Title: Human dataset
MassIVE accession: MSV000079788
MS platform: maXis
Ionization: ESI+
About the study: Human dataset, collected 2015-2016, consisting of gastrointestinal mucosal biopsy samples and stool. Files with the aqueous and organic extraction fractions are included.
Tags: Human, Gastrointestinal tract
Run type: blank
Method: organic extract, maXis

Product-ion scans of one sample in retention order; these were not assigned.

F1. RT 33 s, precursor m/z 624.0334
strong (>30%): 622.0287
medium (5-30%): 477.9877 540.0052
weak (<5%): 558.0138

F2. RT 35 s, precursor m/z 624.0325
strong (>30%): 622.0284
medium (5-30%): 477.9884 540.0049
weak (<5%): 475.9921 558.0146

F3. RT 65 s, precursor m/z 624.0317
strong (>30%): 622.0286
medium (5-30%): 540.0045
weak (<5%): 393.9694 475.9919 477.9879 558.0136

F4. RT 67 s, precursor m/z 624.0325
strong (>30%): 622.0289
medium (5-30%): 477.9883 540.0050
weak (<5%): 393.9688 475.9923 558.0140

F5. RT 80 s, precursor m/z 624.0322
strong (>30%): 622.0285
medium (5-30%): 477.9885 540.0042
weak (<5%): 393.9695 475.9919 558.0156

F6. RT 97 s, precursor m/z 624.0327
strong (>30%): 622.0291
medium (5-30%): 540.0053
weak (<5%): 477.9875 558.0152

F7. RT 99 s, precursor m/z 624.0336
strong (>30%): 622.0287
medium (5-30%): 477.9893 540.0047
weak (<5%): 393.9689 558.0153

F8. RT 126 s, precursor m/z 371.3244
strong (>30%): 268.2621 269.2655
medium (5-30%): 105.0734 109.0967 112.9589 115.8953 116.9742 123.1463 127.1489 157.9920 159.7986 161.0120 161.1003 166.9479 172.9910 187.9881 193.8685 194.9368 198.0395 199.0647 199.8507 200.1206 204.0910 205.0434 206.0551 235.0463 241.1438 254.2605 258.9796 266.8243 276.0891 311.9921 313.2116 314.8073 317.0473 326.8950

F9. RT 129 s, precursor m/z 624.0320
strong (>30%): 622.0295
medium (5-30%): 477.9882 540.0058
weak (<5%): 393.9706 455.9857 475.9941 558.0157

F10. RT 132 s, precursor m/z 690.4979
strong (>30%): 687.4249 688.4287
medium (5-30%): 133.0860 135.0849 158.9679 162.9118 177.1108 234.0174 275.1552 309.1845 318.2199 319.1709 324.2086 363.2085 363.6671 391.8029 394.1593 396.7287 396.8990 405.9474 427.7640 429.2083 523.2090 524.9583 534.2307 540.0042 557.7927 562.0165 578.9372 587.7133 611.8338 621.1125 646.3973 648.9875 656.3867 675.2411

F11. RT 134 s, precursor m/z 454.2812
strong (>30%): 454.2800
medium (5-30%): 103.0397 117.0925 121.0859 122.0612 126.9697 128.9845 133.0857 134.0864 141.0216 158.9604 177.1107 191.0173 195.1299 199.1667 200.9905 202.0402 204.9438 207.9169 215.9790 241.1439 256.8217 260.8897 261.1338 267.1362 290.1526 297.1353 327.1934 353.1082 375.1976 377.2334 393.2090 397.3666 410.1316 415.1952 420.2329

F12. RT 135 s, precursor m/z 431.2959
strong (>30%): 431.2946
medium (5-30%): 97.0655 119.9599 125.0596 126.1088 129.0703 133.0618 133.0873 135.0849 139.8438 146.0536 152.9607 158.9631 163.1073 166.0860 173.0747 180.9661 210.1528 221.1393 223.0529 231.0862 232.0632 243.1204 259.0564 260.8159 309.1547 333.1824 377.2114 383.3153 393.7018

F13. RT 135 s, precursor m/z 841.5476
strong (>30%): 841.5479
medium (5-30%): 93.0443 120.9482 129.0997 133.0870 163.1124 178.1109 181.0222 410.7961 474.7850 496.2634 517.2490 555.2888 631.2151 650.9540 655.8676 700.0209 709.4739 837.6157 839.4545
weak (<5%): 152.0695 219.1249 221.1333 271.1472 323.1609 327.2258 529.9574 540.6686 545.1289 573.8168 599.5988 679.4163 703.9182 710.4624 838.3450 838.5465

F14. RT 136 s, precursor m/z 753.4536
strong (>30%): 753.4536
medium (5-30%): 621.3831
weak (<5%): 117.9824 129.0496 156.0628 159.0969 179.0971 217.0374 243.0325 282.1542 294.9334 311.2133 321.1306 362.8968 378.6730 391.0772 421.8245 430.9075 432.0016 469.4290 507.0316 573.1945 590.4740 595.4013 596.4349 618.1390 619.9886 621.6329 623.2943 643.8725 643.9667 695.7180 702.2186 711.8911 744.8815 750.3001

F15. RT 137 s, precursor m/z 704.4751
strong (>30%): 701.4034 702.4072
medium (5-30%): 117.0860 133.0765 177.1015 221.1276 687.4446
weak (<5%): 102.9633 113.0139 135.0797 161.1149 168.9400 192.0850 205.0007 223.1325 229.2079 230.2129 243.1874 288.2232 335.0273 335.9922 349.1144 465.6897 467.3383 471.0929 494.7004 513.7856 571.3352 577.3613 589.6483 611.9966 635.5169 643.9703 701.5354 702.4884 704.4731

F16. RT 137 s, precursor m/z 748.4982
strong (>30%): 745.4279 746.4329
medium (5-30%): 112.0755 117.0835 127.0656 132.0680 133.0782 175.0850 177.1013 201.1738 219.0362 267.1700 295.1553 321.0701 324.1942 348.1383 372.2026 429.9301 437.7468 445.8647 454.9852 455.2354 528.4509 533.3239 540.3196 577.2992 581.2162 585.8029 616.9288 621.5289 663.9958 679.4094 728.3197 731.4878 746.5914 748.4931

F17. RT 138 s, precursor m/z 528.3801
strong (>30%): 133.0784 177.1026 525.3079
medium (5-30%): 117.0846 135.0959 136.0726 141.1579 144.0680 149.1242 151.0822 178.1072 179.1157 185.1783 197.8524 221.1284 229.2010 232.9596 237.7410 273.2289 279.7454 283.1619 286.9558 287.9972 305.1418 309.1794 327.1839 333.1708 335.1402 371.2047 372.2131 391.2031 428.1310 446.1846 467.3219 511.3563 526.3101

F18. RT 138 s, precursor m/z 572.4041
strong (>30%): 569.3334 570.3394
medium (5-30%): 117.0869 120.1035 133.0782 177.1010 214.0520 223.1385 256.0562 273.2288 278.1353 327.1824 341.0979 363.1354 367.0969 427.9953 463.0982 489.1676 503.2909 568.4787 568.8199 570.4709
weak (<5%): 158.9591 178.1089 181.8556 185.1784 185.9365 207.0006 209.0074 210.8650 288.0444 328.2403 408.0102 466.7542 525.3940 557.3160

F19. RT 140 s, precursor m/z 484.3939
strong (>30%): 481.3228 482.3274
medium (5-30%): 123.0497 126.0758 133.0870 177.1143 187.1237 217.0131 224.2081 227.0387 229.2221 383.9272 413.2581
weak (<5%): 141.1653 149.1435 187.0041 215.9924 217.1186 230.0377 239.1516 242.1008 247.0373 265.0569 281.1184 283.0013 284.1763 332.1740 355.2519 363.0876 372.7991 409.0822 422.2859 427.1404 430.2148 431.8036 438.2507

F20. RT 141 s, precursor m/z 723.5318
strong (>30%): 723.5324
weak (<5%): 133.0963 177.1250 721.4962

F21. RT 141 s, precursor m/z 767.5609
strong (>30%): 767.5616
medium (5-30%): 635.4720
weak (<5%): 133.0932 175.0397 177.1791 197.1441 211.1444 213.1741 222.1478 224.2653 227.1952 300.0157 315.2192 327.2360 336.2512 349.1600 360.8227 367.2095 388.1773 389.3257 452.3046 458.1575 481.5183 491.0834 496.1226 527.4409 529.8633 537.0947 569.0635 632.6848 678.9315 694.0565 734.2291 764.6041 765.4638 765.6928

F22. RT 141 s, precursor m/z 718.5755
strong (>30%): 133.0940 715.5062 716.5065
medium (5-30%): 117.0987 155.1900 177.1232 199.2171 221.1526 243.2469 287.2754 327.2302 503.3292 635.4792 701.5569 718.5704
weak (<5%): 99.1212 135.1144 162.1342 219.1407 265.1787 288.2823 291.2049 355.2543 399.0462 435.9545 471.5594 479.1657 547.3690 560.0846 581.3638 593.9409 636.5157 653.8918 702.5530 713.8713 715.6385

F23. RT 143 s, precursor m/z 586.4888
strong (>30%): 133.0941 177.1233 583.4156 584.4212
medium (5-30%): 103.0824 117.1006 134.0982 155.1909 199.2196 221.1509 221.1767 265.1808 287.2735 301.1629 315.2219 327.2166 353.2434 357.1612 362.3605 371.2509 375.3174 415.2846 415.3290 586.4973
weak (<5%): 97.1061 155.0449 161.1292 220.1373 344.8898 345.2553 379.7476 401.1888 415.1280 502.7945 554.7615 559.0661

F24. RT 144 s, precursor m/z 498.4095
strong (>30%): 495.3366 496.3404
medium (5-30%): 89.0620 106.0599 111.9346 114.9814 133.0882 134.0901 136.9608 147.9943 155.1829 156.1913 156.9997 177.1155 179.0095 181.0525 186.9929 195.1310 221.0420 239.1532 244.2392 287.2603 287.2839 327.2098 344.1887 360.4328 375.2204 377.1095 417.2405 419.2379 481.3898
weak (<5%): 107.0695 109.1030 118.9662 135.0945 495.2020

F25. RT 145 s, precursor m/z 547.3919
strong (>30%): 547.3912
weak (<5%): 79.1024 103.0417 141.0503 149.1330 159.0813 159.1190 171.0417 178.1303 185.0219 203.0003 205.0019 209.0202 241.1394 246.9587 247.2118 301.9024 305.8596 310.1261 311.9245 313.1702 314.9899 327.8653 340.9730 349.9248 353.3168 407.0898 407.8923 415.4221 445.0885 449.9749 458.9459 473.2882 474.5734 545.3359 545.4149

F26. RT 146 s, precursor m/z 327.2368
strong (>30%): 327.2362
medium (5-30%): 91.0457 119.0444 127.9675 130.9984 133.0929 135.0400 139.1102 142.0017 148.0844 165.1031 171.9709 177.1524 179.0092 192.8637 196.0029 202.8604 202.8831 215.8773 220.8580 222.8537 227.8757 231.8495 232.8779 239.1596 245.8733 261.8783 263.1569 263.2181 263.8893 266.8554 268.2535 268.2865 280.2182 325.0833 325.2088

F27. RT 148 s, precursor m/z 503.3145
strong (>30%): 503.3137
medium (5-30%): 219.0545 335.0813
weak (<5%): 117.9559 121.0498 121.0807 124.0758 133.0718 144.0621 148.1078 156.0119 166.0779 186.1192 200.8703 224.1051 232.0569 249.0063 269.9226 275.0839 291.2123 299.0266 310.9921 337.9948 340.9723 362.1691 375.1100 379.0935 384.8546 390.2076 396.0799 422.2147 426.4731 442.1172 460.2172 472.9646 500.7506

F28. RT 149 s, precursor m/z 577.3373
strong (>30%): 301.1224
medium (5-30%): 302.1243 409.1601 577.3373

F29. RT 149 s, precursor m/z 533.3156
strong (>30%): 365.1360 533.3149
medium (5-30%): 366.1415 367.1369
weak (<5%): 91.0519 107.0783 149.0140 149.1264 167.9764 195.9820 204.9650 207.9782 224.0135 233.9691 267.9515 268.0687 289.1227 303.0527 305.1533 341.8519 365.2052 375.2162 418.2649 496.0017 531.2772 531.3109 531.3412

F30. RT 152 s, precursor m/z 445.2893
strong (>30%): 277.1040 445.2923
medium (5-30%): 98.9746 117.1485 123.1111 125.0974 127.1153 145.0127 149.0935 149.1275 150.1342 159.9567 162.9852 166.0882 178.9976 183.1111 189.0137 247.1527 247.2339 263.9765 278.1060 279.1014 291.2286 300.9904 301.1353 305.0994 312.1974 313.0725 321.2442 363.1872 363.6798 366.6769 420.7269 434.5256 443.2927 443.3247

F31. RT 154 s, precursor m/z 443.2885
strong (>30%): 443.2892
medium (5-30%): 149.1310 277.1025
weak (<5%): 101.0656 113.9920 127.9904 131.0830 169.0286 172.0866 182.0040 193.0158 196.9851 220.0659 222.7990 230.7975 241.1821 242.9016 262.7498 273.0072 275.9382 276.1047 276.2685 297.1977 303.3564 311.8031 315.1571 326.2273 341.1906 342.6719 344.1822 359.1628 398.3019 406.2235 439.7542 441.2605 441.3062

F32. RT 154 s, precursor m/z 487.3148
strong (>30%): 321.1260 322.1277 487.3137
medium (5-30%): 97.1026 106.0700 169.9343 182.9196 195.1203 195.9152 228.0516 232.1220 237.0388 243.1681 252.9195 261.1284 271.0369 276.2618 281.0966 283.9667 284.9691 290.7191 301.1378 303.0138 303.2176 314.2121 323.2399 325.1296 343.1209 343.1761 346.2504 349.2304 355.1695 383.6791 396.2025 407.7394 485.3015

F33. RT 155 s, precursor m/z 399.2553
strong (>30%): 399.2541
medium (5-30%): 115.9577 117.9559 311.2765
weak (<5%): 95.0841 98.0905 118.9666 127.9633 128.9591 133.9684 141.9666 145.0132 147.1091 149.9823 158.9692 161.1192 166.9849 174.9821 176.9886 189.9839 195.0611 219.0398 222.0656 229.9122 233.0362 233.0727 257.8064 259.0142 259.0558 265.1216 298.0975 301.8432 311.3236 331.9487 366.9696 369.2349

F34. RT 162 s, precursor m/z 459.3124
strong (>30%): 457.3331 459.3105
medium (5-30%): 55.9686 133.0069 133.9691 135.1104 157.0287 167.0013 179.1702 184.8811 185.0055 191.0081 194.8236 194.9707 208.0188 210.9158 210.9476 223.0555 227.0681 231.0754 253.0047 259.0669 281.0397 283.2567 285.1232 300.1826 319.2527 341.2902 345.9316 347.1713 355.1714 374.2039 403.2471 418.2042 453.8258 457.2453

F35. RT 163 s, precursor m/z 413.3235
strong (>30%): 141.9604 193.1222 396.4204 413.3229
medium (5-30%): 109.0991 116.9743 132.1029 137.1304 149.9835 157.0043 157.1463 172.1362 173.1193 184.8995 186.0094 198.0565 213.9536 223.9179 235.1015 253.1494 261.0826 265.1647 266.9935 283.2631 309.3087 311.0031 327.2279 329.1815 341.2567 342.2526 346.1544 352.1119 366.9349 367.2396 395.2933 411.3768

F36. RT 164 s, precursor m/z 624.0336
strong (>30%): 622.0294
medium (5-30%): 477.9884 540.0056 558.0165
weak (<5%): 331.9544 393.9701 415.9712 455.9876 475.9925

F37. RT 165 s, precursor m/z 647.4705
strong (>30%): 647.4706
medium (5-30%): 107.9663 113.9734 133.0896 151.9743 158.9658 160.9847 171.9003 184.8890 204.9813 233.1916 236.9861 255.0668 284.0804 292.8241 307.2604 310.1677 311.1753 317.2074 321.2455 327.2337 329.1783 330.8864 338.1104 385.2216 387.7304 443.1371 487.1799 493.7260 521.2725 535.0226 583.0833 589.3978 590.4138 612.5289 645.9341

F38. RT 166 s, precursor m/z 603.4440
strong (>30%): 603.4438
medium (5-30%): 125.1355 147.1152 164.9023 201.0219 232.1516 237.1177 266.7373 283.0394 297.2285 304.9858 327.2373 345.2604 411.8008 416.1809 420.2786 452.2512 453.2054 545.3204 547.3415 572.3856
weak (<5%): 149.0698 167.0021 195.1165 219.1783 228.8771 234.8610 238.8994 263.8880 396.0648 415.2326 416.3675 473.4054 480.4422 491.2908 585.3034

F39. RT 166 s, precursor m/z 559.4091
strong (>30%): 559.4109
medium (5-30%): 96.0818 127.0736 135.1135 149.0581 153.0942 154.9716 183.0451 186.0234 196.0340 197.0567 206.9898 209.0167 227.2081 229.1116 239.2435 254.9111 254.9523 294.9397 302.2110 305.2353 312.9022 321.2341 348.3467 352.1673 359.2491 370.3424 373.2247 376.6503 405.1465 426.2806 451.4424 475.1913 525.3262 531.1740 557.4675

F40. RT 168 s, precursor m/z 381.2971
strong (>30%): 214.2521 381.2949
medium (5-30%): 109.1010 110.1020 111.0342 111.1306 127.0280 129.0478 135.1199 155.0452 156.1337 160.1155 167.0404 170.9969 186.0094 187.0301 198.1852 205.1973 212.2358 217.0965 219.1810 243.2828 247.1572 281.1660 294.1245 297.1835 321.2343 325.2083 338.3425 339.2312 341.0584 341.2420 347.2906 352.3320 379.2847 379.3200
